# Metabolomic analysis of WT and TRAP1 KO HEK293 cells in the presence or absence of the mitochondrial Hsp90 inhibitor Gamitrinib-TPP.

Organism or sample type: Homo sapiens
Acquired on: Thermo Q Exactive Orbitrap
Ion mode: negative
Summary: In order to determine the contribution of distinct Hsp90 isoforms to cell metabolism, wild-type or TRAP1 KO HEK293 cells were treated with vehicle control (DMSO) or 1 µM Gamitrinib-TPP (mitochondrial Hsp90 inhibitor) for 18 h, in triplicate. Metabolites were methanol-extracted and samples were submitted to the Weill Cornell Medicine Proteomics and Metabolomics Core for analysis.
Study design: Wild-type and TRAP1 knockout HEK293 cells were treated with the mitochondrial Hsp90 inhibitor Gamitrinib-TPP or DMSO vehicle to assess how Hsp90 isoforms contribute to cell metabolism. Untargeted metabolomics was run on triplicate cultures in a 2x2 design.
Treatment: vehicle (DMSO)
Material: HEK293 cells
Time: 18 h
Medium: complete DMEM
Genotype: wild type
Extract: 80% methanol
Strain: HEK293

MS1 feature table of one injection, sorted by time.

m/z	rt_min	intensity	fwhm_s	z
170.046	12.01	4.4e5	14	-
217.083	12.01	3.1e5	12	-
189.054	12.01	8.9e4	12	-
164.072	12.01	8.4e4	122	-
278.981	12.01	6.2e4	11	-
194.046	12.01	6.1e4	16	-
124.992	12.01	6.0e4	13	-
247.039	12.01	5.1e4	14	-
159.103	12.01	4.0e4	30	-
270.060	12.01	3.3e4	9	-
361.007	12.03	4.5e5	19	1
291.049	12.03	3.6e5	14	-
243.062	12.03	3.3e5	12	1
247.094	12.03	2.5e5	12	-
468.129	12.03	2.0e5	15	-
127.001	12.03	1.9e5	58	-
261.059	12.03	1.6e5	14	-
192.988	12.03	1.3e5	14	-
191.056	12.03	1.1e5	52	-
157.051	12.03	1.1e5	46	-
277.033	12.03	1.1e5	13	-
321.080	12.03	9.7e4	16	-
203.023	12.03	7.6e4	44	-
332.034	12.03	4.6e4	21	-
142.026	12.03	4.5e4	6	-
355.041	12.03	4.0e4	11	-
149.061	12.03	4.0e4	49	-
164.036	12.03	4.0e4	27	-
320.997	12.03	3.3e4	11	-
210.939	12.03	2.9e4	11	-
162.041	12.05	4.2e5	15	-
116.035	12.05	3.8e5	417	-
217.003	12.05	3.2e5	103	-
366.109	12.05	3.0e5	12	-
282.034	12.05	2.3e5	11	-
144.030	12.05	2.1e5	20	-
157.087	12.05	1.5e5	490	-
547.169	12.05	8.5e4	7	-
210.039	12.05	7.9e4	6	-
284.268	12.05	6.8e4	25	-
